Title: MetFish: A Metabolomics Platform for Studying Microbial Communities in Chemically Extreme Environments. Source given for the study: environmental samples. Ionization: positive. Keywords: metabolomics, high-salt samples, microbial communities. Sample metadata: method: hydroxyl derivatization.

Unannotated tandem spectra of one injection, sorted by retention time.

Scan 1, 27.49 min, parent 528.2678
88.0224:100 393.1963:94 289.1790:60 119.9941:56 57.0708:50 322.1591:49 388.2063:46 391.2475:29 307.1891:26 306.1820:21 375.1862:11 406.2157:10 114.8590:6 389.2058:6

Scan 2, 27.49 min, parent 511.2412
88.0223:100 289.1793:62 57.0708:58 393.1966:56 119.9942:54 322.1591:32 307.1897:31 388.2066:29 375.1859:19 306.1820:17 391.2479:10 309.1387:10 222.1244:7 406.2168:6

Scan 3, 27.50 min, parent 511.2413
88.0223:100 289.1793:62 393.1965:56 57.0708:55 119.9942:48 322.1594:32 307.1897:31 388.2062:27 375.1859:23 306.1816:16 391.2481:10 309.1382:10 222.1244:7 406.2168:7

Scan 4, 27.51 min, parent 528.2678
88.0224:100 393.1970:93 289.1793:73 119.9943:63 322.1592:51 57.0708:46 388.2060:44 391.2480:37 307.1895:31 306.1815:18 406.2151:18 375.1857:17 309.1386:10 290.1826:5

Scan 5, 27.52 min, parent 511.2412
88.0224:100 289.1793:58 57.0708:55 393.1967:54 119.9943:49 322.1593:32 388.2064:30 307.1897:26 375.1867:25 306.1821:16 391.2482:11 309.1390:8 222.1244:8 406.2176:8

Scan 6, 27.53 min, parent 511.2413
88.0223:100 289.1792:60 393.1964:57 57.0708:54 119.9942:51 322.1590:33 307.1898:28 388.2064:27 375.1859:24 306.1820:17 309.1385:9 222.1243:9 391.2477:8 406.2170:8

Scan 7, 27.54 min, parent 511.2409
88.0223:100 289.1794:65 57.0708:57 393.1965:55 119.9943:50 307.1895:34 322.1596:33 388.2062:30 306.1821:20 375.1861:20 391.2468:10 309.1387:10 406.2169:9 394.2003:8

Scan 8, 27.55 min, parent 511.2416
88.0223:100 289.1793:57 57.0708:56 393.1966:54 119.9943:48 307.1895:30 388.2065:29 322.1592:29 375.1861:18 306.1820:16 309.1386:8 391.2470:8 406.2175:7 394.1986:6

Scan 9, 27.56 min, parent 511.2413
88.0223:100 57.0708:56 289.1794:54 393.1965:54 119.9942:51 322.1593:33 307.1898:30 388.2065:27 375.1862:21 306.1822:16 309.1390:10 391.2478:9 222.1248:9 406.2165:7

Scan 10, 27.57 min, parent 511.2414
88.0223:100 289.1791:61 57.0708:59 393.1965:56 119.9942:52 322.1594:35 307.1896:30 388.2069:27 375.1865:21 306.1818:16 309.1391:11 391.2473:10 222.1240:8 406.2169:8

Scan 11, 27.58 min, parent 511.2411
88.0223:100 289.1793:62 57.0708:58 393.1967:55 119.9942:51 307.1896:34 388.2066:31 322.1593:29 375.1863:22 306.1813:16 391.2475:11 309.1386:9 222.1246:8 394.1997:7

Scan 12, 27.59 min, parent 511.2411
88.0223:100 289.1794:58 57.0708:57 393.1965:51 119.9942:50 322.1594:30 307.1899:28 388.2065:28 375.1855:20 306.1821:19 391.2486:10 309.1386:9 406.2169:7 222.1241:7

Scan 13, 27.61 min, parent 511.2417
88.0224:100 289.1794:57 57.0708:53 393.1967:53 119.9943:49 322.1592:29 307.1897:27 388.2067:26 306.1822:17 375.1864:17 391.2470:10 309.1387:9 406.2185:8 222.1250:7

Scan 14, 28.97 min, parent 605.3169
178.0327:100 148.0761:75 325.1015:49 196.0432:26 327.1170:24 289.1919:24 162.0918:23 181.0197:19 191.0644:14 311.0858:12 440.2380:11 458.1548:9 460.1703:7 57.0708:6

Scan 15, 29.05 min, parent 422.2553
422.2558:100 172.1159:41 116.0535:25 57.0708:6 59.9911:3 173.1187:2 166.0862:1

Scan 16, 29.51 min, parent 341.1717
227.0296:100 121.0892:70 172.1160:46 116.0535:18 220.0829:15 298.1031:12 57.0707:7 152.0532:6 59.9910:3 122.0925:3 120.0813:3 281.0764:3 173.1186:3 123.0812:2

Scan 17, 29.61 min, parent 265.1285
174.1115:100 172.1159:93 116.0534:87 118.0493:87 57.0708:69 173.1192:30 175.1154:23 117.0572:20 59.9912:19 61.9869:17 119.0527:10 58.0741:9 265.1283:3 236.0758:2

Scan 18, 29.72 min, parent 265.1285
116.0534:100 172.1160:98 174.1114:93 118.0493:85 57.0708:72 173.1194:35 175.1153:26 59.9912:20 61.9869:20 117.0573:16 119.0527:11 58.0743:10 265.1291:5 236.0739:3

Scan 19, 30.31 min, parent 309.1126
57.0708:100 88.0224:46 116.0535:38 172.1160:23 204.0880:20 156.1387:18 119.9941:14 59.9911:10 100.0764:9 89.0427:8 128.1433:3 130.0690:2

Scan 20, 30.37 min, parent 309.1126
57.0708:100 88.0223:47 116.0536:28 156.1387:26 172.1158:16 119.9938:13 204.0881:13 100.0763:9 59.9912:7 89.0426:4

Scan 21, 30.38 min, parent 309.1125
57.0708:100 88.0223:47 116.0535:28 156.1387:28 172.1160:17 204.0882:15 119.9941:14 100.0765:10 59.9912:6 55.0551:4 89.0428:4 58.0742:3

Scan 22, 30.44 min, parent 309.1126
57.0708:100 88.0223:52 116.0534:26 156.1387:25 119.9943:16 204.0880:14 172.1160:14 100.0765:8 59.9911:5 89.0426:4 293.1751:4 55.0551:2 58.0742:2

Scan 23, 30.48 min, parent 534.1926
116.0535:100 172.1160:78 57.0708:39 204.0882:28 59.9911:21 178.0328:10 236.0602:8 89.0427:6 173.1196:3 128.1439:3 148.0761:3 55.0552:3 191.0645:2 117.0573:2

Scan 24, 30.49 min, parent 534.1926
116.0535:100 172.1160:75 57.0708:43 204.0882:27 59.9912:24 178.0329:8 236.0602:8 89.0427:6 128.1437:4 173.1197:3 55.0553:3 191.0644:2 148.0763:2 117.0567:2

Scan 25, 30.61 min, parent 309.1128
57.0708:100 88.0222:63 116.0534:30 119.9941:17 156.1390:15 204.0878:11 172.1160:10 100.0764:5 59.9913:4 55.0553:3 61.9953:2 144.1874:2 134.9474:2 109.1020:2

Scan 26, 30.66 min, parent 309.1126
57.0708:100 88.0224:49 156.1387:25 116.0535:23 119.9942:17 172.1161:15 204.0881:14 100.0765:9 59.9912:6 293.1750:4 89.0428:4 109.1019:4 58.0742:3 55.0552:3

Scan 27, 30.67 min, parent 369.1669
116.0535:100 172.1160:65 57.0708:48 59.9912:21 173.1191:3

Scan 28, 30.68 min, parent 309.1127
57.0708:100 88.0224:40 156.1391:13 172.1160:11 204.0883:10 116.0533:10 119.9940:7 125.0175:6 115.8862:5

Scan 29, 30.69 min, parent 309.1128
57.0708:100 88.0224:46 116.0533:20 156.1384:19 119.9942:17 172.1154:16 204.0879:6 100.0763:5 240.2622:3 89.0425:3 225.9457:3 59.9914:2

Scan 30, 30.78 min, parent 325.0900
116.0536:100 172.1160:70 204.0879:65 57.0709:50 59.9911:24 89.0425:13 242.2397:6 167.9952:6

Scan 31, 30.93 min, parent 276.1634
87.0449:100 235.1699:31 59.0501:5 57.0708:4 88.0482:3 221.1178:3 185.1076:2

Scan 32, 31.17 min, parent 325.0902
116.0535:100 204.0882:63 172.1160:58 57.0708:45 59.9912:21 89.0428:17 55.0552:13 128.1441:10 205.0907:5 167.9935:5 130.0688:5 109.1015:5 69.0707:4 123.1172:3

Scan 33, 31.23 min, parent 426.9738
195.0355:100 194.0277:50 178.0327:11 196.0410:7 229.0232:6 211.0125:3

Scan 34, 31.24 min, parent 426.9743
195.0355:100 194.0276:51 178.0328:11 196.0408:7 229.0235:5 211.0130:2 222.0050:2

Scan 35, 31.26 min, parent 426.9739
195.0356:100 194.0278:51 178.0327:11 196.0408:7 229.0233:6 211.0128:3

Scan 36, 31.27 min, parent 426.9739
195.0356:100 194.0278:52 178.0328:12 196.0411:6 229.0231:6 211.0135:2

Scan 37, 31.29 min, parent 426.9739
195.0356:100 194.0278:52 178.0327:12 196.0417:7 229.0240:5 211.0127:3

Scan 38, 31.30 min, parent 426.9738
195.0355:100 194.0277:50 178.0326:10 196.0407:6 229.0231:5 211.0131:3

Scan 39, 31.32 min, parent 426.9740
195.0355:100 194.0277:48 178.0327:11 196.0410:6 229.0231:6 211.0120:2

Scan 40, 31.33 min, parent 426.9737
195.0355:100 194.0277:51 178.0327:11 196.0405:7 229.0234:6 211.0128:3

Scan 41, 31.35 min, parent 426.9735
195.0356:100 194.0278:52 178.0327:12 196.0407:7 229.0231:6 211.0126:3

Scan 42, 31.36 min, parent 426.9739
195.0356:100 194.0278:50 178.0328:12 196.0406:6 229.0232:6 211.0133:2

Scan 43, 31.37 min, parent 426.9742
195.0355:100 194.0278:51 178.0327:12 196.0408:7 229.0234:6 211.0130:3

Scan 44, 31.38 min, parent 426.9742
195.0356:100 194.0278:51 178.0328:12 229.0234:6 196.0415:6 211.0128:4

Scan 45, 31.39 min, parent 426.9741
195.0356:100 194.0277:50 178.0327:12 196.0408:7 229.0231:6 211.0120:3

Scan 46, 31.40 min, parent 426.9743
195.0356:100 194.0278:46 178.0328:10 196.0418:6 229.0235:6 211.0123:2

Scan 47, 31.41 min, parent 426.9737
195.0356:100 194.0278:55 178.0327:11 229.0235:7 196.0410:6 211.0126:2

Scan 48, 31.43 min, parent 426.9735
195.0355:100 194.0278:50 178.0327:12 229.0236:5 196.0405:5 211.0124:3

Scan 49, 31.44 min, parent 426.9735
195.0355:100 194.0278:53 178.0328:11 196.0404:6 229.0234:5 211.0130:3

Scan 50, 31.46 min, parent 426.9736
195.0356:100 194.0278:46 178.0327:12 196.0409:7 229.0232:6 211.0128:2

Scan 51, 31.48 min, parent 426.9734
195.0356:100 194.0277:60 178.0325:11 196.0419:7 229.0232:6

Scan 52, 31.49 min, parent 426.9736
195.0356:100 194.0278:50 178.0326:11 196.0412:6 229.0233:5 211.0128:3

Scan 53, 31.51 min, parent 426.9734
195.0355:100 194.0277:51 178.0327:13 229.0232:7 196.0406:7 211.0126:3

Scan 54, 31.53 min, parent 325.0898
116.0535:100 204.0882:63 172.1160:62 57.0708:46 59.9912:21 89.0427:19 55.0552:10 128.1439:9 130.0690:5 109.1016:5 88.0224:4 86.0972:4 205.0912:4 95.0862:3

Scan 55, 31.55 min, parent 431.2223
116.0534:100 172.1160:88 57.0708:86 332.1543:63 431.2227:50 98.9848:46 413.0771:29 156.1386:23 276.0921:21 59.9912:16 195.0347:8 316.1771:6 333.1559:5 275.0833:5

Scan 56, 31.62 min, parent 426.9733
195.0355:100 194.0277:51 178.0327:11 196.0399:6 229.0235:5 211.0125:3

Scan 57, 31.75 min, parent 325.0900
116.0535:100 172.1160:65 204.0882:61 57.0708:48 59.9912:20 89.0427:19 128.1438:11 55.0552:11 130.0688:5 109.1018:4 173.1200:4 86.0972:3 205.0910:3 88.0224:3

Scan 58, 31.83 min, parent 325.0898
116.0535:100 204.0881:58 172.1160:52 57.0708:51 59.9911:25 89.0427:17 55.0552:13 128.1443:8 130.0688:5 109.1018:5 88.0223:2 205.0898:2 173.1193:2 123.1173:2

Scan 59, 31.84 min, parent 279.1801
149.0239:100 225.0981:13 171.0145:11 150.0271:6 153.0038:6 207.0873:6 57.0709:5 279.1821:3 209.1037:3

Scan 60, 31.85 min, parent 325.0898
116.0535:100 204.0882:60 172.1161:59 57.0708:54 59.9912:21 89.0427:17 55.0552:12 128.1440:11 130.0689:5 69.0709:4 86.0972:4 118.0689:4 88.0225:4 72.0816:4

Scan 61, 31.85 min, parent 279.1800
149.0239:100 225.0980:12 171.0145:11 153.0039:6 207.0873:6 150.0271:6 57.0708:4 279.1813:3 209.1031:3

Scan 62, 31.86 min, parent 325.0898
116.0535:100 172.1161:59 204.0883:58 57.0708:45 59.9911:20 89.0428:16 55.0552:12 128.1440:8 109.1015:4 118.0690:4 130.0688:4 205.0908:4 88.0220:2 173.1190:2

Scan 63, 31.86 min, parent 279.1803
149.0239:100 225.0981:15 171.0145:12 153.0039:8 207.0873:6 150.0271:6 57.0708:4 279.1810:4 209.1033:3 137.0093:2

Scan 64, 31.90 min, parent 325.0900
116.0535:100 204.0882:61 172.1160:60 57.0708:56 59.9911:22 89.0428:17 55.0552:14 128.1440:12 88.0221:5 205.0906:5 130.0686:5 69.0708:4 109.1018:2 95.0861:2

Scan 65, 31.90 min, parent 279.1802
149.0239:100 225.0980:16 171.0145:14 153.0038:8 207.0874:7 150.0271:5 57.0708:5 209.1029:4 279.1813:4 137.0090:2 155.0195:2

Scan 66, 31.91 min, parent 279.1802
149.0239:100 225.0980:15 171.0145:12 153.0039:9 207.0874:8 57.0708:5 150.0273:4 279.1816:4 209.1035:4 137.0090:2

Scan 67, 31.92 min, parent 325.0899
116.0535:100 204.0883:65 172.1160:62 57.0708:51 59.9912:22 89.0427:17 55.0552:13 128.1438:9 130.0694:7 205.0921:5 119.0863:5 109.1018:5 88.0222:4 173.1188:4

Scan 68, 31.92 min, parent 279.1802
149.0239:100 225.0980:21 171.0145:17 153.0039:11 207.0873:9 279.1816:6 150.0271:5 57.0708:5 209.1032:4 155.0196:3 137.0089:3

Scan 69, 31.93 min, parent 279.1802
149.0238:100 225.0979:21 171.0144:18 153.0038:14 207.0872:9 279.1815:6 150.0271:5 209.1030:5 57.0708:5 137.0088:4 155.0194:3

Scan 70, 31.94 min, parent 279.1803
149.0239:100 225.0980:18 171.0145:15 153.0038:10 207.0874:8 57.0708:6 279.1811:6 209.1030:5 150.0270:4 137.0089:3 226.0985:2

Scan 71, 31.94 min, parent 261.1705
171.0145:100 153.0039:38 172.1160:27 116.0536:23 155.0195:20 225.0977:12 57.0708:11 137.0088:8 207.0875:6 172.0148:5 59.9911:3 129.0186:3

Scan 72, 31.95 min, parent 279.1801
149.0238:100 225.0980:18 171.0145:16 207.0876:8 153.0040:8 57.0708:6 150.0272:5 279.1820:4 209.1031:4 155.0193:3 137.0088:3

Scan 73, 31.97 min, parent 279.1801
149.0239:100 225.0981:19 171.0144:17 153.0039:11 207.0872:9 150.0271:5 57.0708:5 279.1819:5 209.1030:4 155.0195:3 137.0090:3 226.0991:2

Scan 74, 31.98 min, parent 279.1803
149.0238:100 225.0980:22 171.0144:16 207.0875:8 279.1821:7 153.0039:7 57.0708:5 150.0272:5 209.1033:4 155.0195:3

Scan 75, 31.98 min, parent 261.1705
171.0145:100 153.0039:41 172.1159:23 116.0536:22 155.0195:18 57.0709:13 225.0978:12 137.0088:7 172.0145:5 207.0877:5 59.9911:5 69.0708:3 209.1026:2

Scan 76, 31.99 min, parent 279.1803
149.0238:100 225.0980:27 171.0145:21 207.0874:12 153.0037:11 279.1817:8 150.0272:6 209.1031:5 57.0708:5 155.0194:4 226.0988:3 137.0088:3

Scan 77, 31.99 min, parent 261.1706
171.0145:100 153.0039:35 172.1161:29 116.0535:22 155.0195:20 225.0979:12 57.0708:10 137.0088:7 207.0874:7 172.0144:6 59.9911:4 154.0035:2 209.1033:2

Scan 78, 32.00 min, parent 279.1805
149.0239:100 225.0980:36 171.0145:30 153.0039:18 207.0873:15 279.1816:11 209.1032:7 57.0709:5 155.0195:5 137.0089:4 150.0271:4 261.1700:3 226.0993:3 172.0144:2

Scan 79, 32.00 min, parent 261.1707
171.0145:100 153.0038:49 172.1160:39 116.0535:38 155.0196:19 57.0709:17 137.0090:13 225.0980:11 59.9912:7 207.0871:6 172.0141:5 69.0708:3 154.0037:3

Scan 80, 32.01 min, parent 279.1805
149.0238:100 225.0980:30 171.0145:25 153.0038:14 207.0873:13 279.1816:9 209.1031:7 57.0708:6 150.0272:6 155.0195:4 137.0089:3 226.0990:2 261.1706:2

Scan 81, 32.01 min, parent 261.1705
171.0145:100 153.0038:31 172.1160:23 116.0535:22 155.0195:19 225.0979:12 57.0708:8 137.0088:6 207.0877:6 172.0143:5 59.9910:3 209.1028:2 83.0863:2 69.0708:2

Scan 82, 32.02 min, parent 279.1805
149.0238:100 225.0980:33 171.0145:29 207.0873:13 153.0038:12 279.1815:11 209.1031:8 57.0708:6 150.0272:5 155.0193:4 226.0995:3 261.1704:3 137.0089:3

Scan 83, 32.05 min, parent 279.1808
149.0238:100 225.0980:44 171.0145:37 207.0873:19 153.0038:19 279.1814:13 209.1033:9 155.0194:6 150.0271:5 137.0088:5 226.0988:5 57.0708:5 261.1706:4

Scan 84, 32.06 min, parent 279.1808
149.0238:100 225.0980:38 171.0145:33 153.0039:20 207.0873:18 279.1812:11 209.1030:9 150.0273:6 137.0090:6 155.0195:6 57.0708:5 261.1705:4 226.0988:4 172.0150:2

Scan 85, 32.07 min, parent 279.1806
149.0238:100 171.0145:68 225.0979:44 153.0038:38 207.0874:18 155.0195:11 209.1031:9 137.0089:8 279.1813:7 57.0708:6 150.0273:6 226.0993:4 172.0141:4 154.0035:3

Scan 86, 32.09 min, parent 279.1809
149.0239:100 225.0980:70 171.0145:56 207.0875:30 153.0038:29 279.1816:21 209.1031:15 155.0196:11 226.0991:7 137.0087:6 150.0275:5 261.1697:5 57.0709:4 172.0144:3

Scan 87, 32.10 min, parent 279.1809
149.0238:100 225.0980:63 171.0144:54 153.0038:29 207.0873:25 279.1815:16 209.1031:14 155.0196:9 137.0089:7 226.0990:6 261.1706:5 150.0272:5 57.0708:5 172.0138:3

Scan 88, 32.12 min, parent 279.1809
149.0239:100 171.0145:63 225.0979:42 153.0038:29 207.0873:16 155.0194:12 209.1030:9 279.1815:8 137.0090:6 57.0708:5 150.0271:5 226.0992:5 172.0140:4

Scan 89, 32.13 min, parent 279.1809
149.0238:100 171.0144:83 225.0980:50 153.0039:45 207.0874:20 155.0196:15 209.1030:12 137.0089:10 279.1812:8 172.0143:6 226.0997:5 57.0709:5 150.0276:4 261.1702:2

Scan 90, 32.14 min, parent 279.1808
149.0239:100 171.0145:80 225.0980:51 153.0039:42 207.0874:22 155.0196:14 209.1030:11 137.0089:10 279.1814:8 57.0708:6 172.0144:5 226.0990:5 150.0270:4 154.0032:3

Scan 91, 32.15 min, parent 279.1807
149.0238:100 171.0145:89 225.0979:54 153.0038:54 207.0873:25 155.0194:16 137.0089:13 209.1030:12 279.1812:9 172.0145:5 226.0991:5 150.0272:5 57.0708:5 154.0034:3
